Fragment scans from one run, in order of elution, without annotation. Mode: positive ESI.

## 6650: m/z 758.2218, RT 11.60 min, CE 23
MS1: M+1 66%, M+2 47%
top (70-100%) | 299.062
high (30-70%) | 281.051,355.070,359.028,415.036,429.088,503.107
mid (10-30%) | 184.073,221.085,239.095,295.104
low (0-10%) | 102.128,149.045,167.055,192.850,225.043,233.166,303.970,341.018,368.838,528.259,758.223

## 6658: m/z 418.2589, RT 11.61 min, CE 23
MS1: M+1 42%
top (70-100%) | 166.096,198.094,257.058,258.202,262.962,269.049,277.990,394.872

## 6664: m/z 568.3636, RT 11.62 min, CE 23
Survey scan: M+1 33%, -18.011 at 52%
top (70-100%) | 437.124,483.273
high (30-70%) | 82.897,134.852,218.070,311.343,344.679

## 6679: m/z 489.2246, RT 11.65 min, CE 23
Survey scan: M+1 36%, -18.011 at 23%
top (70-100%) | 489.226
low (0-10%) | 94.018,174.897,377.189,433.251

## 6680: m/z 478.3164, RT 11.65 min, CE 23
top (70-100%) | 89.516,99.643,109.586,132.143,195.259,207.599,238.627

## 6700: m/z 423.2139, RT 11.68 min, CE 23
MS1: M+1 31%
top (70-100%) | 423.214
low (0-10%) | 51.070,89.059,133.086,158.049

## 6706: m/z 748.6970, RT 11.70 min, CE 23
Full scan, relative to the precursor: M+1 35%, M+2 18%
top (70-100%) | 184.074
high (30-70%) | 133.085
mid (10-30%) | 103.978,105.970,114.863,210.791,278.308,297.317,564.099,582.526

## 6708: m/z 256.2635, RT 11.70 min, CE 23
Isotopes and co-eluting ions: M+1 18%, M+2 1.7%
top (70-100%) | 256.263
low (0-10%) | 256.185

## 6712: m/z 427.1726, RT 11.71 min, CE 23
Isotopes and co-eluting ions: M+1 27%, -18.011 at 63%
top (70-100%) | 427.173
low (0-10%) | 108.003,138.049,190.813

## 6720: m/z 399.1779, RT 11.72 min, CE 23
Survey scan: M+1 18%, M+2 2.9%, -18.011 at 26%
top (70-100%) | 399.178
low (0-10%) | 81.070,116.107,134.117,380.352,381.356

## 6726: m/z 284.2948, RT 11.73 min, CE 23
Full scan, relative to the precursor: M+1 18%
top (70-100%) | 284.295

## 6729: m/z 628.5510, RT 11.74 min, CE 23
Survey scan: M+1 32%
top (70-100%) | 83.111,169.055,257.220,570.776
high (30-70%) | 112.118,132.847,233.119

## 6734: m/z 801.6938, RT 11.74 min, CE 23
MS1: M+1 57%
top (70-100%) | 801.694
low (0-10%) | 110.036,132.170,184.074,211.862,269.028,289.284,329.998,362.300,514.487,523.470,528.502,545.454,556.535,573.486

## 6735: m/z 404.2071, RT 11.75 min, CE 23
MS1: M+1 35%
top (70-100%) | 237.112
high (30-70%) | 74.904,230.131,241.094,256.149,330.674

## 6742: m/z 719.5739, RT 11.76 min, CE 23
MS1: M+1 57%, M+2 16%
top (70-100%) | 719.573
mid (10-30%) | 351.229

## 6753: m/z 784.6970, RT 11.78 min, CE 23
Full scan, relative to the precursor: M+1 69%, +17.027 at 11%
top (70-100%) | 88.112
high (30-70%) | 184.073,332.363
mid (10-30%) | 102.852,326.875,480.126,490.783,596.704,726.377

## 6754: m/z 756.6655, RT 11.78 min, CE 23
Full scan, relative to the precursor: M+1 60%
top (70-100%) | 202.065
high (30-70%) | 102.128,114.855,150.808,238.957,551.011,645.352

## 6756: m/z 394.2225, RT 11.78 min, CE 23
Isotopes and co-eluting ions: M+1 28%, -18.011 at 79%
top (70-100%) | 57.079,90.062,112.144,172.026,260.229,307.346

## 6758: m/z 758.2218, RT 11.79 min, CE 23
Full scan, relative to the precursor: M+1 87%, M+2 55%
top (70-100%) | 299.062,503.107
high (30-70%) | 281.051,355.070,429.089
mid (10-30%) | 184.073,221.085,225.044,239.095,295.103,359.029,415.037,758.223
low (0-10%) | 167.056,230.063,341.018,378.958,429.124,430.089,430.335,436.974

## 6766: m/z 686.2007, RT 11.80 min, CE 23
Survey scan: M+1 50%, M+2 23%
top (70-100%) | 431.086
high (30-70%) | 355.069,357.067,429.087
mid (10-30%) | 221.084,239.095,356.070,359.028,360.029,361.026,430.090,491.053,686.203
low (0-10%) | 73.047,100.986,114.094,225.043,343.014,481.709,565.517

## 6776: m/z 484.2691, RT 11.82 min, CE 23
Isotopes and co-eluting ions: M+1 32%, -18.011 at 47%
top (70-100%) | 484.275
mid (10-30%) | 89.060,133.086,399.178
low (0-10%) | 83.112,177.112,306.808,456.205

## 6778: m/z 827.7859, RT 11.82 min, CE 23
top (70-100%) | 540.503,542.518,582.550
high (30-70%) | 571.469
mid (10-30%) | 528.502,545.454,554.519,556.534,557.452,599.501
low (0-10%) | 549.485,568.532,577.521

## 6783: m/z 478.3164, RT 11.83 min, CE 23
top (70-100%) | 65.250,81.698,86.445,95.743,129.689,190.530,404.560,427.153,441.227

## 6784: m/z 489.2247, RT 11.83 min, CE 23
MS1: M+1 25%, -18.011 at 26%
top (70-100%) | 489.225
low (0-10%) | 56.069,170.823,377.188,433.250

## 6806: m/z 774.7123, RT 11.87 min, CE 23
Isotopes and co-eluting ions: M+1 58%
top (70-100%) | 102.128,184.073
mid (10-30%) | 252.916,326.807,450.201

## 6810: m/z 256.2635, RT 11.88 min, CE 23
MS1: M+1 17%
top (70-100%) | 256.263
low (0-10%) | 256.185

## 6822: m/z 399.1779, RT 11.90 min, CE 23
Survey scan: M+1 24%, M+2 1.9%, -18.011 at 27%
top (70-100%) | 399.178
low (0-10%) | 116.107,134.117,380.352,381.356

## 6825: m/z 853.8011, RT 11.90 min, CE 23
top (70-100%) | 566.518,568.534,582.550
high (30-70%) | 554.518
mid (10-30%) | 571.469,580.534,585.485,597.486,599.500
low (0-10%) | 549.487,575.503,608.567

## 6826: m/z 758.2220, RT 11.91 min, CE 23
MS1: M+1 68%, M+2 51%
top (70-100%) | 184.073
high (30-70%) | 299.062,301.059,505.105
mid (10-30%) | 223.082,239.095,281.052,282.052,300.064,355.070,357.069,359.028,361.026,415.038,416.039,417.036,429.089,430.089,431.086,503.107
low (0-10%) | 149.045,159.033,221.085,225.044,297.752,356.070,504.108,755.018

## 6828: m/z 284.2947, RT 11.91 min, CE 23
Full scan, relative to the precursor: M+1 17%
top (70-100%) | 284.295

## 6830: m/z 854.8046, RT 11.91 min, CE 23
top (70-100%) | 567.522,569.537
high (30-70%) | 555.520,566.521,568.534,583.553
mid (10-30%) | 554.519,572.474,576.506,581.536,582.548,586.488,597.484,598.491,600.504

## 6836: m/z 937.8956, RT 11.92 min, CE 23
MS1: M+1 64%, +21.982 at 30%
top (70-100%) | 102.128
low (0-10%) | 182.014,399.007,627.996,663.095,699.049,853.727,865.769

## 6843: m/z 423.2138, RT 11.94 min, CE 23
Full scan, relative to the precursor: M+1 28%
top (70-100%) | 423.214
low (0-10%) | 64.019,89.060,119.882,141.101,160.984,168.071,204.953,394.416

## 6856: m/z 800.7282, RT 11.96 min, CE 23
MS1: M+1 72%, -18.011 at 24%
top (70-100%) | 102.128
high (30-70%) | 184.073
mid (10-30%) | 140.059,186.220,217.183,521.395,772.401,796.030

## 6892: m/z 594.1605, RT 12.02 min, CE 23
top (70-100%) | 309.327
high (30-70%) | 87.021,158.971,218.250,563.755

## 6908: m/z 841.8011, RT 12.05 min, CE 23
top (70-100%) | 554.519
high (30-70%) | 542.518,568.535,596.566
mid (10-30%) | 556.534,570.549,571.470,582.550,585.485
low (0-10%) | 549.487,559.469,563.502,573.486,587.501,613.517

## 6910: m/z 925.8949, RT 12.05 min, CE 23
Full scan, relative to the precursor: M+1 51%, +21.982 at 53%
top (70-100%) | 102.128
mid (10-30%) | 577.521,578.522,625.521,626.520,652.538
low (0-10%) | 109.101,131.173,136.130,189.164,313.253,355.322,603.539,604.539,643.587,651.535,653.545,752.086,841.723,882.248,908.788

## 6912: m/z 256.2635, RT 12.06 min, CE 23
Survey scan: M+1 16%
top (70-100%) | 256.263

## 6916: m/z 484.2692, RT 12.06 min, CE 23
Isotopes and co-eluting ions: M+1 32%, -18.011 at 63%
top (70-100%) | 484.274
mid (10-30%) | 133.086,399.178
low (0-10%) | 189.240,209.118,229.216,327.201,467.357

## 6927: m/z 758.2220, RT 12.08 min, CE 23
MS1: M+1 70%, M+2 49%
top (70-100%) | 299.062
high (30-70%) | 355.070,359.029,415.036,429.089,503.107
mid (10-30%) | 184.074,221.085,239.096,281.050,341.018
low (0-10%) | 113.014,149.045,167.055,225.043,295.104,341.744,355.095,746.300,758.227

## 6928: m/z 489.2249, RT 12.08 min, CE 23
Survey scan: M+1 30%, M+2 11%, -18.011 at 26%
top (70-100%) | 489.226
low (0-10%) | 91.097,91.973,117.875,287.913,321.209,412.931,418.997,433.250

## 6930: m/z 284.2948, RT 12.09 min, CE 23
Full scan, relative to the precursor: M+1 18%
top (70-100%) | 284.295

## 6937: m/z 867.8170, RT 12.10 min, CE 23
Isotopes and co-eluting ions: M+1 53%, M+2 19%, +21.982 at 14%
top (70-100%) | 580.534,582.550
high (30-70%) | 568.535
mid (10-30%) | 594.551,596.566
low (0-10%) | 581.539,583.550,585.485,597.484,599.502,611.500

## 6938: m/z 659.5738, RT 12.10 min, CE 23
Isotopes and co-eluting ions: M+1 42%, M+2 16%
top (70-100%) | 659.573
mid (10-30%) | 291.229
low (0-10%) | 103.087,108.067,133.086,162.820,287.268,369.351,479.020,587.548

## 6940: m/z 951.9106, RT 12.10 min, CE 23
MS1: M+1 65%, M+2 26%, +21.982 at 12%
top (70-100%) | 102.128
low (0-10%) | 604.539,652.537,867.743

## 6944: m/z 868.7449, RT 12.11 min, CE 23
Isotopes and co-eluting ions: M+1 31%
top (70-100%) | 868.744
mid (10-30%) | 581.538,582.550,583.553
low (0-10%) | 568.534,569.538,580.534,581.481,585.483,586.488,594.550,595.555,596.566,597.569,598.488,600.501,612.506

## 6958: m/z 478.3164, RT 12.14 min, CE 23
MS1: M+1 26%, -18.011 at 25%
top (70-100%) | 74.074,197.012,260.729,327.156

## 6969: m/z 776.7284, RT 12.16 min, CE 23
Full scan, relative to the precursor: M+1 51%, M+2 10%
top (70-100%) | 102.128,460.878
high (30-70%) | 87.000,121.995,166.946,252.170,277.255,382.845,421.778,656.168

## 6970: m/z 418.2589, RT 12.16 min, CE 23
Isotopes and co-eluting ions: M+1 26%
top (70-100%) | 69.006,197.169,374.232,396.389,400.392,418.259
high (30-70%) | 72.884

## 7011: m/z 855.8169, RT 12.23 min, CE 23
top (70-100%) | 568.534
high (30-70%) | 570.550,582.550,599.500
mid (10-30%) | 556.535,573.486,577.519,584.566
low (0-10%) | 585.483,596.564

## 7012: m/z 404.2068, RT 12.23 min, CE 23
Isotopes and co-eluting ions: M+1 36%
top (70-100%) | 67.964,132.104,177.808,255.117

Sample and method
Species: Homo sapiens
Instrument: Thermo Orbitrap Exploris 240
Time: 24 hours post infection
Strain: HFF-hTERT fibroblasts
Treatment: mock infection
Material: cultured fibroblast cells
Sample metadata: chromatography: Reversed phase; Phenomenex Kinetex C18 (100 x 2.1mm,2.6um); infection status: Uninfected
Title: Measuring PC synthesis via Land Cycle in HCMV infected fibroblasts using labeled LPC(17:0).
